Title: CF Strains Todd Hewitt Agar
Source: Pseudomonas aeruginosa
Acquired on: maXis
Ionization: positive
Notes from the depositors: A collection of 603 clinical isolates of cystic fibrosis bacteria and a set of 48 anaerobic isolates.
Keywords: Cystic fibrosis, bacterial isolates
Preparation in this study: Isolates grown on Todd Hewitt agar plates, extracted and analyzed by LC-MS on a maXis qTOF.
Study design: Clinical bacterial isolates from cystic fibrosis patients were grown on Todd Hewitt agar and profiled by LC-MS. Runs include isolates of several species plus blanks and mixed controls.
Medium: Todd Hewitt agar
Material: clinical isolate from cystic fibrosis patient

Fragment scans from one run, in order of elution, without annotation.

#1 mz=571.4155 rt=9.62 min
95.0812 8
117.0543 8
133.0850 15
144.0784 17
177.1097 9
181.0837 9
205.1276 8
269.1965 7
287.1412 7
289.1591 7
292.1857 10
297.1028 7
305.1645 8
309.2236 9
313.2990 7
333.1900 8
345.2463 9
371.1536 8
377.2487 7
400.1664 8
414.3757 8
469.2892 10
477.3551 8
507.8077 7
522.3167 7
569.3770 13
569.8458 7
571.4156 100

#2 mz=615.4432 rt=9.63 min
87.0455 20
98.0681 10
112.0714 11
135.0774 10
146.0921 18
212.1363 12
221.2277 14
247.1304 12
283.2690 16
297.9703 14
312.3040 14
313.2990 11
330.2419 13
353.1700 12
353.2073 11
371.1536 10
403.2462 10
447.2804 14
455.2448 11
534.2465 13
570.3740 14
599.5028 10
612.1461 11
612.4067 12
613.3354 10
613.4129 16
613.5756 13
615.4391 100

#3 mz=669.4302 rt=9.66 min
87.0441 18
117.0909 15
127.1300 13
133.0818 12
166.1337 16
175.1280 13
186.1271 15
195.1615 15
197.1159 14
201.1280 27
202.0587 12
203.1232 21
227.1300 17
227.1989 14
247.8279 13
291.2148 17
340.2964 14
341.1917 13
407.1842 12
415.2250 22
483.3545 15
516.3101 13
553.3267 14
611.3893 15
653.4647 20
665.4493 23
666.4453 17
669.4272 100

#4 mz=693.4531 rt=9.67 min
84.0943 6
117.0889 5
153.0525 6
186.1236 5
211.0885 6
227.1255 6
242.2765 5
267.1297 6
279.2301 5
287.1315 6
293.1690 5
296.7435 5
335.2621 5
393.2104 5
437.2172 12
495.2531 6
505.3488 20
506.3481 15
533.4113 6
551.3124 6
551.3451 7
551.5009 6
572.0330 6
601.4912 6
646.5042 7
663.4651 6
691.4646 14
693.4535 100

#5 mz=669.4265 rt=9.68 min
87.0428 56
117.0910 33
118.0891 19
175.1306 40
183.9172 17
200.1192 29
203.1291 43
206.1370 17
222.1544 18
229.1425 37
233.1748 19
245.1254 18
277.2571 20
340.1206 16
359.9044 17
406.7233 16
410.4040 18
415.2291 24
417.2666 18
554.3329 30
555.3420 22
609.4578 20
665.4581 32
666.4630 45
667.4247 29
667.5164 18
667.8101 18
669.4247 100

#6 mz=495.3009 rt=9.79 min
91.0562 8
109.0762 11
123.0416 8
134.0999 7
142.9404 10
144.1026 9
157.0876 9
184.8901 13
236.1002 11
268.2618 7
270.3137 7
276.1165 7
295.1432 9
353.0811 7
357.1494 8
374.8478 7
385.2180 10
395.2039 8
419.2265 7
421.9784 8
426.7985 7
469.3246 7
470.0225 7
481.5217 8
493.1201 7
493.3198 9
493.4689 10
495.2975 100

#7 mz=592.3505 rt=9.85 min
96.0809 11
97.0842 9
163.0781 9
197.0794 11
199.1264 36
245.0472 10
304.0438 14
310.3104 25
311.3113 10
312.3285 9
338.3442 10
340.3694 9
361.1786 13
361.1903 10
413.2675 12
441.2147 10
451.3889 11
497.2794 50
497.3748 21
498.2816 16
548.3944 15
551.3146 10
551.3512 9
553.3399 45
554.3303 21
568.4526 10
590.3627 15
592.3546 100

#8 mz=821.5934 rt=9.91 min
148.9994 15
157.0977 12
177.1118 12
180.0606 13
203.1309 18
206.0397 16
229.1958 14
247.8873 15
310.1963 12
316.9762 13
342.3419 17
344.7664 14
362.3065 13
367.8025 18
409.1761 12
423.2445 14
424.2512 16
433.3899 13
685.4334 24
685.5045 17
706.5082 13
712.0562 12
721.4609 12
762.5300 13
818.6433 26
819.6383 13
819.7324 13
821.5920 100

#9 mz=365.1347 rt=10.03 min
85.0963 88
106.0762 78
163.1165 62
171.1237 67
183.1820 91
225.8587 100
226.9505 67
295.9907 57
327.2482 99
350.1027 54

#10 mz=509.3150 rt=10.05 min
109.1032 7
140.1237 8
140.9674 7
141.1256 8
153.1608 9
159.1122 8
195.0063 9
202.8594 8
203.1455 8
213.1862 9
226.2234 8
243.1284 9
252.0995 9
256.2545 12
283.2467 11
305.7662 8
306.1453 9
330.2002 8
343.1706 7
344.1324 7
365.2191 8
373.9631 8
449.2722 8
452.8017 7
473.2566 7
506.3344 11
507.3092 16
509.3156 100

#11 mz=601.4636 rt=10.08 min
117.0888 15
132.0999 12
151.1450 12
159.0092 11
175.0334 12
219.1748 11
225.1093 12
226.8725 12
327.1760 11
375.2177 21
377.2683 13
389.2507 10
399.2090 10
403.2187 12
431.2758 11
449.2801 12
484.9428 11
487.3429 15
523.4308 10
540.3571 15
548.3345 11
567.3637 13
571.2294 11
595.3781 11
598.6032 10
599.4011 11
599.4627 11
601.4623 100

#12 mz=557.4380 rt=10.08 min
87.0456 7
100.0743 6
101.0833 7
115.0755 6
138.0558 7
139.0737 7
165.1257 7
165.1641 6
166.1081 7
190.0220 6
193.0898 6
207.2115 7
247.0775 6
266.9834 6
292.9136 9
300.9497 7
301.1705 6
408.3083 6
415.2223 7
425.2839 8
445.2441 6
455.9539 6
462.1553 6
519.3909 7
537.4590 6
554.3461 15
555.3810 12
557.4371 100

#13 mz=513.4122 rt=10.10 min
86.1042 6
96.0900 7
111.0030 6
129.0696 6
162.0671 7
181.1135 7
184.8907 6
255.2403 6
256.2614 8
283.2626 13
284.8120 6
285.1006 7
303.1819 7
333.2198 7
345.1660 6
382.3438 6
387.2065 6
399.3921 7
401.2232 10
447.2981 6
457.2818 13
480.4535 7
510.3171 14
510.8280 6
511.2921 12
511.3070 6
511.3675 6
513.4128 100

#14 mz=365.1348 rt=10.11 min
101.0594 73
121.1066 100
183.1833 53
184.1654 83
211.0986 69
233.0858 47
235.2213 32
256.1590 44
277.0951 59
291.2254 35
305.1859 54
324.2130 58
324.3203 35
327.0828 56
345.1620 41
363.3144 58

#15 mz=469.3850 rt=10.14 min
94.0605 3
158.9515 3
175.0412 3
212.2406 5
223.0974 4
230.9054 5
231.1683 3
245.1814 3
247.8779 3
254.2468 5
260.1639 6
265.1252 4
286.0273 3
301.2082 3
312.1039 3
313.2463 4
319.1353 4
321.1628 3
347.6923 4
355.0667 3
392.8907 4
398.2878 4
418.6805 4
429.3313 4
443.8188 3
444.0366 3
467.3276 4
469.3842 100

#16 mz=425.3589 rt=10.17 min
95.0812 4
120.9883 7
145.1015 6
177.1648 8
186.8918 6
189.1597 5
191.1746 7
197.0768 9
221.1125 8
252.8761 4
254.8494 6
286.0879 5
309.1748 7
324.3198 6
325.2262 7
358.1525 5
367.1700 4
367.2614 7
369.2184 7
369.2833 7
372.2844 4
377.2449 4
382.2966 6
396.3738 3
402.2690 5
410.2827 5
423.1546 5
425.3577 100

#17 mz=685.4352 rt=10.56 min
186.1264 19
191.9369 15
197.1133 19
203.1227 14
207.1229 15
211.1938 16
216.9234 21
235.1572 14
252.1310 14
258.1609 13
285.2348 14
300.3019 14
344.8591 15
351.2268 16
372.7222 16
405.2654 14
417.2463 14
487.8543 13
497.2604 15
516.9883 14
539.4475 14
545.8659 14
563.4082 13
646.5194 16
664.4906 14
683.4329 48
683.9137 14
685.4351 100

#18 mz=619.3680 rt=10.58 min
89.0602 15
91.0561 18
122.1084 15
176.0686 17
177.1253 14
230.9994 20
255.1545 19
263.1516 15
284.8052 16
301.3432 14
341.2067 20
344.1360 14
353.3399 14
363.1703 18
416.2521 16
420.2037 16
435.2382 27
455.1862 18
481.2598 17
507.2830 18
518.3588 14
557.4968 18
576.3822 17
593.4204 18
616.6508 18
617.3303 22
617.4487 19
619.3646 100

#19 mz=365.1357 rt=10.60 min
53.9547 59
55.0864 80
90.9745 74
97.0667 80
119.0848 53
137.1184 67
139.1112 70
144.0952 70
144.1549 79
145.0609 70
158.9668 91
163.0732 85
177.1596 53
181.9034 100
183.1850 76
184.8889 91
185.8877 64
196.0762 83
203.1792 65
228.7537 48
232.1790 58
255.2051 67
256.2096 68
262.0529 70
263.2256 85
347.1700 94
349.3179 50
363.1700 89

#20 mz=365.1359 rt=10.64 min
105.0716 69
122.1461 100
134.0818 58
135.1196 70
159.0850 65
166.1753 58
183.1862 93
184.8841 53
184.9301 48
235.8748 56
250.0998 44
279.1213 59
282.9839 58
284.2896 88
289.1502 64
312.3580 44
321.1997 56
323.8523 32
337.1292 56
363.1523 62

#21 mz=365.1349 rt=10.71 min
94.0662 82
96.9120 49
109.1009 100
123.1164 47
150.0447 33
158.1630 77
162.0517 43
184.1651 62
184.8915 94
214.0808 54
224.8796 54
233.2342 60
280.1507 49
283.2135 49
284.2918 29
296.2537 69
307.2274 31
319.1851 78
324.3198 63
362.4201 76
363.1736 84
365.1301 53

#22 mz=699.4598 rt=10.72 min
107.9660 18
157.1121 15
157.1257 25
175.1257 13
177.1277 13
186.1241 16
227.1359 17
235.0837 14
242.9172 17
311.2338 18
312.3041 14
327.3448 14
357.9118 14
371.2418 14
394.7489 15
410.2505 13
424.7796 17
459.1087 14
461.3434 16
554.3510 18
605.3875 14
625.3649 14
631.7034 15
632.9781 15
645.4323 15
675.9302 13
697.4467 21
699.4547 100

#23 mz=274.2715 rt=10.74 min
52.9490 70
58.0692 66
105.0630 67
107.0631 67
120.0738 57
133.0496 52
146.0585 98
147.0671 84
148.0739 37
150.1006 38
175.0650 100
176.0657 36
186.0511 64
188.0730 99
188.1003 52
199.0659 36
201.1017 38
202.0833 55
229.1084 33
231.1349 27
232.2030 44
272.1563 35
272.1957 50
272.2842 36

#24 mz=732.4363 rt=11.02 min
87.0417 4
99.0812 3
117.0843 4
182.0774 3
184.0744 4
199.0910 4
205.1075 4
215.1639 3
237.0750 4
350.2022 4
387.0177 4
393.0243 3
424.8037 4
426.1774 4
467.3056 4
526.2742 13
527.2849 4
545.3631 3
589.4644 4
676.3825 9
677.3743 4
692.1299 3
728.4700 4
728.9747 4
730.1846 3
730.4567 4
730.5135 5
732.4341 100

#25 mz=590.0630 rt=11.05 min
89.0607 11
117.0941 12
162.0546 9
172.9778 10
199.1297 19
253.1328 11
277.2706 10
313.1940 11
315.2980 12
319.9604 10
327.3239 9
327.8204 11
342.7253 10
358.1909 13
361.2373 10
387.2301 9
419.2755 10
459.3865 10
467.2083 10
481.1468 12
505.3333 10
560.3688 12
587.3063 11
587.4978 17
587.5494 100
588.1975 10
588.3864 11
588.5506 68

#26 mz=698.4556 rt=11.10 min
177.1120 14
186.1207 13
187.0705 17
200.1193 16
203.1345 12
215.1527 19
226.9444 12
233.1737 22
233.2283 13
258.1608 12
273.2104 12
275.1268 17
284.7078 14
311.2934 20
316.2019 13
363.1702 13
388.8195 11
439.1619 13
498.0052 11
510.8277 11
532.9889 12
533.3390 11
589.3089 20
623.3826 12
645.3699 100
646.3713 24
680.4535 13
698.4597 21

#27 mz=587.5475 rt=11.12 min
121.0693 9
123.1187 12
132.0975 9
159.1973 9
175.1307 11
176.0679 11
199.1305 10
202.1265 9
226.9563 8
229.0034 10
271.7534 15
275.1458 15
291.2420 9
307.3007 10
320.8602 10
342.2170 11
399.2764 9
422.3741 9
430.2836 9
437.2932 10
447.3022 10
461.0316 12
543.3881 11
584.3945 10
584.8843 13
585.4780 12
585.8991 14
587.5494 100

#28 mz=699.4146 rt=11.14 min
90.9801 8
115.0818 10
157.1196 9
165.0566 8
175.1252 8
178.7797 8
183.2031 8
186.1206 8
188.0702 8
205.9198 7
227.0758 8
267.1747 8
317.6949 8
343.2140 8
414.2663 8
430.1512 9
439.2903 8
479.2722 8
516.3231 7
566.5678 8
589.3011 20
590.3033 10
618.3786 7
645.3672 30
646.3654 16
666.9564 10
696.6824 10
699.4150 100

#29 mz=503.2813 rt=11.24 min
100.0786 17
107.9125 11
114.9947 10
124.1223 13
147.0961 14
185.1054 10
217.0670 11
230.9844 10
238.9864 13
245.1318 14
251.0086 11
269.0079 11
313.1976 11
329.1931 13
334.1966 14
391.2737 11
399.2770 10
457.2739 20
461.3869 11
481.1946 12
484.4445 12
500.3242 11
500.3597 12
501.3401 17
501.3883 21
501.4283 30
501.4849 17
503.2839 100

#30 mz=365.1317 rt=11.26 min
121.0993 64
153.1279 75
158.9608 85
162.0991 55
184.1805 73
191.9882 76
192.1370 61
212.2369 46
224.8995 49
236.8722 49
247.2294 52
267.1575 62
301.7385 100
305.1633 46
322.2204 35
324.3149 50
341.1828 55
349.3163 59
363.2029 69
363.2895 38

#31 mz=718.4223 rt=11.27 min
81.0019 9
150.0952 10
151.1101 9
162.2079 11
163.1511 11
170.9642 11
193.1579 9
217.1975 9
226.9552 13
298.9720 9
344.0234 11
373.2692 9
487.3643 9
497.2740 100
498.2771 55
498.3532 15
499.2705 14
515.2847 13
549.1888 9
574.5001 10
575.5065 12
576.5088 15
589.4722 15
605.2855 9
660.3569 9
661.3488 11
716.4634 10
718.4227 29

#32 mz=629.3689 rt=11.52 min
89.0561 12
90.9780 9
130.1667 11
164.1279 10
182.1468 8
197.1152 10
201.0392 9
216.9254 9
233.1759 8
240.0836 10
258.0992 9
299.2612 10
301.2074 10
355.1245 10
380.9829 10
414.9374 9
415.2533 9
449.2912 11
483.2048 8
486.0055 9
497.3648 12
587.7463 9
614.5816 8
626.3170 9
627.1730 9
627.3947 11
627.4750 10
629.3687 100

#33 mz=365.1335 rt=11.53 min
80.0743 80
90.8851 86
123.0852 63
158.9661 63
162.0474 66
162.9965 66
175.0328 68
176.0705 91
179.1410 58
183.1804 88
184.1646 69
187.1114 65
191.0998 100
234.1817 89
284.2910 62
305.1638 46
349.2499 66
349.3130 66
363.1991 65
363.2560 74

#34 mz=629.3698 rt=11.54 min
87.0445 4
144.0757 5
183.1355 3
190.0159 3
247.1454 3
259.0070 3
302.0637 3
318.2154 4
365.0238 4
369.1372 3
402.3078 4
432.9626 3
464.6786 3
465.2359 3
475.4752 3
527.5761 3
543.4420 3
559.4959 3
561.4302 3
579.6299 3
586.6289 3
590.9848 3
591.4343 3
615.4692 5
616.7719 3
623.8619 3
627.2478 3
629.3700 100

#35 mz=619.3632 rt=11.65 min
57.9585 11
101.0609 12
175.0327 14
230.0264 13
232.8996 11
247.9866 11
275.1151 12
277.0176 12
329.1013 16
338.3287 12
371.1487 12
386.1725 14
418.2399 12
418.2684 13
439.2767 12
447.8931 15
449.0972 13
465.2056 12
473.2754 14
495.3361 12
496.2657 12
504.8941 17
559.3592 13
573.3527 12
599.5983 14
615.4490 12
617.4532 21
619.3661 100

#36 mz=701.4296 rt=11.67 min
92.0814 13
158.9683 16
182.8968 14
197.1188 10
226.9486 28
233.1707 11
258.1640 20
261.1678 18
272.2026 12
297.2848 11
319.2209 13
346.2114 12
351.2229 12
367.2655 13
404.9571 11
429.3070 15
458.2618 13
469.3769 10
497.2849 11
619.3735 12
624.3854 10
634.3347 12
645.3861 12
670.4427 14
698.4427 10
698.9836 11
699.4454 28
701.4294 100

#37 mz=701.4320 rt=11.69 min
85.1019 8
158.9645 8
181.0843 8
184.8867 7
200.1225 10
226.9487 7
242.2832 10
258.1490 7
307.1726 8
366.9730 6
371.0974 7
371.2468 8
373.0684 8
379.2488 7
445.3039 8
467.8019 7
478.3040 7
512.2676 7
530.3361 7
547.3820 7
578.5142 7
588.8829 7
644.2581 7
646.3942 7
698.4501 16
699.4203 7
699.4649 17
701.4298 100

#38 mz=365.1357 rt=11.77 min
107.0881 84
111.0471 100
147.8373 36
156.1671 70
183.1795 74
198.9094 54
236.1370 55
281.0905 65
298.0706 42
317.1186 64
330.3232 93
345.2990 83
350.3113 46

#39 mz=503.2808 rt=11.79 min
162.0519 17
176.0632 19
205.0480 19
222.1810 18
227.1031 22
295.2112 16
299.0800 16
321.1986 14
357.2617 16
359.2935 15
370.0365 14
371.1783 15
399.2129 14
409.1522 17
417.1974 15
421.2228 15
439.7952 18
449.1116 16
457.2756 49
460.3578 18
461.5572 14
484.4964 15
500.4061 14
500.5079 29
501.1865 16
501.3644 23
501.5026 20
503.2818 100

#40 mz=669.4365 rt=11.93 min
90.9774 19
158.9672 18
175.9603 16
176.0646 16
226.9472 33
227.9996 17
239.0690 19
260.9919 18
283.2571 19
290.9808 16
301.2083 16
310.8304 17
329.2503 17
358.3859 17
409.3250 16
418.2536 20
474.3140 32
488.3589 22
521.4042 17
530.3687 36
586.4391 28
587.4443 17
666.5156 20
666.6285 17
667.2908 16
667.4551 17
667.4988 18
669.4349 100

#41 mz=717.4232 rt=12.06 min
87.0435 5
118.0823 5
137.0901 5
145.0845 4
190.9682 4
191.1028 5
226.9545 4
294.8589 5
318.8614 4
329.0225 4
370.0739 4
370.8965 4
374.1617 4
379.1618 4
398.2395 4
441.2100 9
497.2797 100
498.2827 35
499.2829 9
499.9045 5
516.2684 4
519.0409 4
551.4800 4
561.3035 5
584.3783 4
584.4312 4
662.3637 5
717.4234 23

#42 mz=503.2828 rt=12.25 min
82.9748 12
111.1136 13
160.9700 12
175.0355 12
177.1123 10
220.9228 12
225.1563 10
231.0801 11
232.8876 10
242.8453 10
283.1559 15
301.2178 11
312.2752 10
352.2172 12
371.1606 10
399.2298 20
400.2387 12
411.2647 10
437.1880 11
457.2719 20
466.8367 11
500.5202 11
500.7889 10
501.3246 14
501.3792 11
501.4174 12
501.5214 10
503.2801 100

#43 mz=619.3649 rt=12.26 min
162.0513 9
177.1088 11
216.9286 11
226.9556 9
241.1013 10
254.1035 9
338.1608 10
355.9391 10
371.1691 11
424.3239 9
429.1779 11
459.1757 10
467.2233 9
482.3008 12
497.7374 10
506.1371 12
515.3063 12
532.8677 15
569.8079 11
573.3544 14
574.3589 14
577.4352 10
602.1815 12
616.5239 10
616.5880 17
617.4074 13
617.4503 10
619.3626 100

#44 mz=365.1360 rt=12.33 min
90.9783 36
105.1201 33
160.0311 42
162.0477 100
165.0900 40
183.1939 42
184.8915 30
216.0926 28
226.9546 24
227.2170 28
233.2466 34
238.1418 38
245.9477 34
252.1308 17
270.2023 31
289.1256 20
291.0318 20
299.1523 30
307.0987 36
322.1935 17
349.3292 26
363.1729 30
363.3672 24
365.1314 34

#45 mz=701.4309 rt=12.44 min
111.0428 17
131.0693 14
134.0815 15
194.1217 14
210.1206 13
218.9279 14
226.9504 33
274.2236 12
287.6843 14
300.1780 13
312.0341 12
344.9663 13
389.3217 14
394.2402 19
464.9892 14
478.3164 14
497.1041 14
507.4639 14
606.9008 16
645.3666 57
646.3792 55
647.3611 21
675.9571 13
685.9638 12
698.4666 14
698.6373 18
698.9594 12
701.4313 100

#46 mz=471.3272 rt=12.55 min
149.1328 13
176.0682 23
184.8913 9
199.0153 12
200.9550 10
212.2346 12
215.0910 9
227.0188 12
227.1926 14
230.2471 13
258.9882 12
267.9551 11
295.1493 15
315.1664 9
331.0523 11
343.1144 12
357.1559 11
363.7683 9
371.1534 11
376.1912 17
383.1090 9
425.2751 10
433.2033 11
460.7112 12
469.3490 10
469.3885 23
469.5128 9
471.3279 100

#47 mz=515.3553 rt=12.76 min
107.9682 31
124.1178 12
154.1242 12
158.9606 16
162.0443 13
174.9494 12
175.0309 14
176.0665 11
177.0486 11
225.0349 10
226.9498 23
243.9380 11
256.2639 11
283.2601 23
290.0900 15
341.3206 11
387.1829 11
429.3073 12
434.3139 17
469.3181 16
471.2925 12
473.2776 12
512.4243 16
512.4557 13
512.5148 15
513.3359 18
513.4116 46
515.3509 100

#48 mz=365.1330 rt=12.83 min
93.0681 43
116.1054 70
162.0505 100
175.0645 60
183.1867 44
184.8830 38
226.9497 76
291.1836 49
317.2093 43
335.1845 66
341.1322 37
346.8321 31
359.8392 44
363.2827 52

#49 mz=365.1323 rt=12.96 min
90.9784 93
158.9662 85
162.0438 64
162.9180 49
163.0018 76
183.1841 57
184.1660 100
184.8858 35
208.1678 62
238.9487 58
242.2882 58
250.1549 82
275.1848 65
305.1571 58
307.2269 36
324.3264 74
347.1840 58
363.1639 82
363.3245 42
365.1304 36
